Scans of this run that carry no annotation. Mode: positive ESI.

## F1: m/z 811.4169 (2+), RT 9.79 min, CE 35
308.302;32 666.188;128 666.889;45 671.479;25 680.232;570 681.004;160
722.919;194 727.958;77 736.765;999 737.471;301 764.648;22 788.536;261
793.373;53 794.081;83 802.131;43 995.402;42 1065.483;43 1066.522;88
1067.615;25 1164.396;92 1165.493;229 1166.556;62 1221.582;28 1222.542;95
1223.525;34

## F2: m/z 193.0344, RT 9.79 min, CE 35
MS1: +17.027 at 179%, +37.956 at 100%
146.893;153 149.047;25 151.184;43 152.023;93 161.090;31 165.027;78
174.965;999

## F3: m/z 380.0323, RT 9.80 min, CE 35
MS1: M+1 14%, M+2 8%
311.948;999

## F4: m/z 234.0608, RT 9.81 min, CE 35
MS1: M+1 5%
94.913;44 121.062;85 124.114;87 128.050;278 149.196;82 156.185;62
166.082;91 169.206;42 172.115;48 176.934;33 182.111;44 187.165;100
188.240;183 190.117;255 192.197;42 193.069;107 197.227;63 198.037;188
206.107;117 210.996;31 216.149;999 217.247;128

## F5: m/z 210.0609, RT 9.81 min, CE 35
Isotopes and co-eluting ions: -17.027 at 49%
175.020;60 192.906;999

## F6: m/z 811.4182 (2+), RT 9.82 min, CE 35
308.273;37 665.712;26 666.479;155 671.927;29 680.244;437 680.989;156
722.970;191 728.031;50 736.749;999 737.488;322 788.572;226 789.485;26
793.689;68 794.545;36 802.049;53 995.568;39 1065.427;58 1066.417;82
1164.495;80 1165.494;250 1166.513;52 1221.455;44 1222.535;81 1223.658;25
1359.736;23

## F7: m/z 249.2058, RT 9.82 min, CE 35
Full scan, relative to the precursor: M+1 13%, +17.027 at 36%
101.069;74 115.100;310 117.035;115 127.089;21 133.149;20 134.957;25
173.103;999 175.022;84 189.012;24 191.064;24 193.136;30 231.032;146

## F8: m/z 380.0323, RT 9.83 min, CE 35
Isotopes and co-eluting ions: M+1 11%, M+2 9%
311.974;999

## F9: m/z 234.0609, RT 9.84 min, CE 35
104.120;41 114.121;57 115.997;81 119.099;62 129.920;81 136.168;46
145.139;40 146.170;75 156.085;34 163.119;99 171.193;41 174.155;28
178.011;42 181.086;56 184.064;31 188.044;275 190.185;269 192.234;113
193.015;124 198.137;63 202.150;45 206.163;292 215.004;76 216.100;999
217.218;70 218.189;46 225.152;103 225.761;113

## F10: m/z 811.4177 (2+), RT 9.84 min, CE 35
308.296;27 666.218;98 680.224;369 681.070;137 722.865;103 723.658;24
728.188;47 736.887;999 738.012;37 788.509;171 793.240;41 794.013;70
802.178;39 995.506;30 1065.395;36 1066.427;59 1164.569;75 1165.529;154
1166.556;52 1222.471;68 1223.497;28

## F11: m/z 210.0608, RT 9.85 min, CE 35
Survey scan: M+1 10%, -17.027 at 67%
175.091;66 192.913;999

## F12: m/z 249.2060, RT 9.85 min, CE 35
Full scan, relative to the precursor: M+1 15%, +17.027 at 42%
115.091;322 117.055;134 173.064;999 175.033;72 189.213;55 219.264;21
231.038;130 231.735;33 240.188;71

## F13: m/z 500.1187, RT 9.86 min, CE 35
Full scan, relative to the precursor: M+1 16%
157.177;56 204.238;114 267.218;182 268.177;121 297.950;63 308.201;183
309.195;56 325.180;101 338.051;294 341.229;175 349.018;81 363.102;85
367.390;77 368.265;61 393.212;81 394.113;144 413.187;193 439.145;125
455.880;261 482.009;999

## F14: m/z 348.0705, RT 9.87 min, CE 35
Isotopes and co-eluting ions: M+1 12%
119.071;48 136.078;999

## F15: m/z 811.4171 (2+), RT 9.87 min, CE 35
666.323;176 671.646;28 680.258;506 680.963;160 722.827;141 723.716;41
728.104;63 736.779;999 737.542;322 780.621;21 788.476;262 789.478;31
793.295;67 794.113;104 994.352;24 995.479;37 1065.438;41 1066.416;107
1164.547;70 1165.485;180 1166.496;87 1221.567;55 1222.586;64 1223.545;29

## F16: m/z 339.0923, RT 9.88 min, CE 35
120.142;35 163.184;75 177.065;308 193.971;25 199.193;67 201.979;87
205.216;157 206.988;26 209.220;25 223.021;41 223.888;37 242.887;154
250.921;51 268.147;30 272.873;84 276.878;54 285.198;21 293.146;38
294.947;59 303.334;209 304.251;93 305.030;108 308.927;54 310.211;26
321.208;999 322.299;142 329.807;95 330.797;87

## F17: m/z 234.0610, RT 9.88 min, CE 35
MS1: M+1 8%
142.133;72 146.148;39 147.127;66 187.218;89 188.094;905 189.994;30
192.209;23 196.899;32 198.103;122 202.074;25 206.080;91 211.134;39
216.130;999 216.998;95 224.873;40

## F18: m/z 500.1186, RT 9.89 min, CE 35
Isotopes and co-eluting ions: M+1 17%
200.046;198 241.954;339 245.217;387 308.022;800 338.076;142 353.027;999
367.179;395 370.147;264 371.354;756 425.018;260 452.312;210 482.259;699
483.181;121

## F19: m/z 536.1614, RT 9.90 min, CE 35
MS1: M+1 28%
165.115;46 182.156;363 344.131;999

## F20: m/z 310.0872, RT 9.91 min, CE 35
146.007;25 161.975;44 163.137;24 164.115;262 179.040;134 180.216;107
181.073;999 204.104;25 213.912;29 235.174;174 244.025;32 246.086;90
267.943;71 281.995;136 292.052;76 293.084;28

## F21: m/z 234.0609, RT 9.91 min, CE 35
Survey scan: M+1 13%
97.096;33 104.104;40 109.029;20 130.164;99 134.103;29 136.986;27
146.967;22 148.110;40 162.952;34 171.017;29 177.948;21 187.054;27
188.058;346 189.206;70 189.866;34 192.093;38 197.972;38 206.167;106
216.076;999 217.080;81

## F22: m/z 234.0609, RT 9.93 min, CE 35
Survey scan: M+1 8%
89.068;25 104.053;26 108.963;27 119.035;27 129.080;40 138.087;24
146.018;28 146.990;98 169.207;23 170.168;90 171.128;74 171.961;68
176.951;68 187.066;36 188.032;411 189.147;23 190.103;71 190.995;24
191.984;33 197.993;43 203.096;21 204.031;45 206.118;110 215.981;999
217.073;112

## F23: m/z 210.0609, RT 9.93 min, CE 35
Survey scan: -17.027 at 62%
174.953;59 192.963;999

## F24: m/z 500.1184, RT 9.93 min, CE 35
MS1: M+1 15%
250.074;659 304.053;999 307.831;401 371.179;194 384.296;388 464.218;564
482.053;282

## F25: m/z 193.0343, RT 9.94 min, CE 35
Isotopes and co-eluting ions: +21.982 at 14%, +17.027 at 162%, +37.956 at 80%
147.077;107 152.050;49 165.071;60 174.947;999

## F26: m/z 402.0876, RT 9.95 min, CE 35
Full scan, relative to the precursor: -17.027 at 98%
151.003;171 230.237;115 240.147;755 270.791;98 330.170;999 340.038;139
340.978;90 366.191;226 375.282;120 384.301;381 385.384;220 387.026;193

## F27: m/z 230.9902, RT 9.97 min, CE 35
114.993;70 130.046;225 147.162;546 159.079;114 162.130;69 185.122;769
187.081;252 213.149;999

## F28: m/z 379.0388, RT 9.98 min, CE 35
309.996;311 310.988;999

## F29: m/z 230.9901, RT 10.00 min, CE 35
110.000;99 138.941;93 147.095;658 148.041;195 157.183;82 163.178;164
173.876;60 185.159;677 187.232;361 192.921;164 195.170;47 199.076;95
203.125;486 213.118;999 221.845;237

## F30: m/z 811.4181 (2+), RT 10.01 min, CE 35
665.648;32 666.506;155 680.245;474 680.999;155 722.896;141 727.872;26
728.547;33 736.437;212 737.050;999 780.369;22 788.313;190 789.034;83
793.578;93 794.489;20 802.176;39 994.381;37 995.478;30 1065.465;39
1066.364;57 1067.449;20 1164.517;87 1165.491;170 1166.480;47 1221.591;34
1222.539;79

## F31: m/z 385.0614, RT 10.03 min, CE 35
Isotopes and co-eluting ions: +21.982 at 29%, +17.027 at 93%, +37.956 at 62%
129.113;239 147.026;38 156.964;153 174.966;470 192.869;999 253.018;25
316.886;27 349.052;22 367.176;125

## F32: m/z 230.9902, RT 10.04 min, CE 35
109.046;58 127.021;182 152.161;46 160.052;92 161.136;238 184.224;379
202.217;79 203.241;274 213.197;999

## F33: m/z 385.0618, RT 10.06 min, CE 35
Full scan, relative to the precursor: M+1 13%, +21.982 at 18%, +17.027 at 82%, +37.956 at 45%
129.062;156 139.136;161 147.026;115 157.069;144 174.963;496 192.941;999
340.174;53 367.127;129

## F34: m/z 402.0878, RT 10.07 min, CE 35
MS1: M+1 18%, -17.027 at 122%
195.131;444 270.230;847 320.029;626 384.144;999

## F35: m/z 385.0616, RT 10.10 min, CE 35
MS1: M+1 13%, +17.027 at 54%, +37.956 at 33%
129.118;129 139.105;125 146.950;83 157.025;82 174.947;467 193.041;999
295.104;21 344.106;21 367.059;51

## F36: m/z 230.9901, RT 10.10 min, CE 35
92.114;133 102.973;159 109.922;79 120.917;66 143.145;439 147.060;272
166.187;217 170.896;311 173.224;587 182.929;126 187.111;79 202.094;244
203.113;218 213.132;999 215.217;225

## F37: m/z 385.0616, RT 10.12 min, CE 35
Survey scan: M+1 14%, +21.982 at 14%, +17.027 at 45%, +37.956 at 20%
129.135;162 139.066;125 147.180;86 157.044;54 175.019;689 193.034;999
222.216;21 367.091;43

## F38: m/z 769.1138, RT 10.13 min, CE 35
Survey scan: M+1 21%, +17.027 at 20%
486.415;505 524.078;999

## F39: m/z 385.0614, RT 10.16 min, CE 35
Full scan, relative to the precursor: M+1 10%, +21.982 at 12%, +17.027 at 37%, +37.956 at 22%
129.060;106 139.048;59 157.086;69 175.033;490 192.988;999 367.308;41

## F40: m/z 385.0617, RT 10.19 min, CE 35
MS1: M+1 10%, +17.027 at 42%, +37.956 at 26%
129.152;117 139.130;57 147.001;46 156.924;66 174.965;410 193.079;999

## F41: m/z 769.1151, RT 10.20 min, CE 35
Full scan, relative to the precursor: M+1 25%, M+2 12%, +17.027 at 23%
695.442;999 723.601;853

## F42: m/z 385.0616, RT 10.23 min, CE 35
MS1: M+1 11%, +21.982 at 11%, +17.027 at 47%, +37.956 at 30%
129.043;180 139.140;44 147.094;75 157.125;58 175.107;319 193.048;999
234.209;22 268.838;22 283.945;20 349.187;22 367.255;43

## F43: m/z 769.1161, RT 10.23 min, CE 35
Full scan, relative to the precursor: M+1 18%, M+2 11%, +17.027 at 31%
557.238;150 576.967;999 608.487;407 655.426;575 694.916;560 747.132;270

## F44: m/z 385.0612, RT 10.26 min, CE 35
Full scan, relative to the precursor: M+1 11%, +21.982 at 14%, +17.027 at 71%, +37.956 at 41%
129.135;174 139.094;198 146.993;31 157.021;108 175.020;445 189.013;21
193.018;999 234.230;25 289.229;64 310.216;24 315.880;22 324.736;21
341.010;40 367.039;129

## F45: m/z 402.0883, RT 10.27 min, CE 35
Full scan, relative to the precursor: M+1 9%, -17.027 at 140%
228.207;624 240.094;361 248.935;155 269.133;122 295.848;122 340.395;999
369.240;361 374.424;225 383.126;378 384.321;349 384.991;320

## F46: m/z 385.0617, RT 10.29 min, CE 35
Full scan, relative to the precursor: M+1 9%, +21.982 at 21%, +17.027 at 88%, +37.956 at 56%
139.046;43 147.036;131 156.832;94 175.074;280 192.941;999 223.147;85
230.919;25 236.973;23 252.840;56 281.160;81 294.863;27 297.274;21
301.225;29 324.344;22 338.992;49 348.739;25 353.224;40 365.025;61
366.992;476 368.358;28

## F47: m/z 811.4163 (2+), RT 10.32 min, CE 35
456.305;20 666.192;97 666.916;44 679.837;88 680.500;452 681.326;29
722.986;145 727.820;30 728.575;43 736.965;999 788.522;178 793.594;70
794.459;29 801.981;34 994.471;27 995.363;28 1065.417;35 1066.479;62
1067.485;24 1164.670;65 1165.537;150 1166.541;46 1221.503;29 1222.588;69
1223.514;29

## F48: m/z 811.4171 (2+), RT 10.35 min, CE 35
308.344;21 665.761;28 666.457;77 680.349;511 681.354;39 723.071;91
728.047;51 729.047;21 736.932;999 737.880;51 788.458;180 789.403;24
793.330;39 793.937;41 802.149;26 994.605;22 1065.412;33 1066.445;61
1164.538;69 1165.562;137 1166.516;45 1221.490;24 1222.536;66

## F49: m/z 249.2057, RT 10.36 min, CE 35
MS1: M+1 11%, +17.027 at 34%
101.123;69 114.986;367 117.111;142 173.001;999 174.953;54 231.044;98

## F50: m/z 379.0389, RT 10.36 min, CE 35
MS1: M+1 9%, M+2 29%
310.040;383 310.965;999

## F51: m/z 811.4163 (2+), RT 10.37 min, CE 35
308.282;22 666.293;130 666.966;34 679.874;167 680.531;571 722.853;128
723.530;47 727.843;56 728.542;45 736.431;281 737.044;999 737.956;35
788.318;176 789.029;84 793.347;58 794.053;64 802.067;32 994.396;28
995.399;26 1065.445;45 1066.476;93 1164.470;89 1165.524;206 1166.536;62
1221.502;33 1222.535;108 1223.483;28

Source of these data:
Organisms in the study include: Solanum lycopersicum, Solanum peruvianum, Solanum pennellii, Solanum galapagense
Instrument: LTQ-FT (Thermo Fisher Scientific)
This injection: organism: Solanum galapagense; cultivar: LA1408; tissue: fruit
Dataset: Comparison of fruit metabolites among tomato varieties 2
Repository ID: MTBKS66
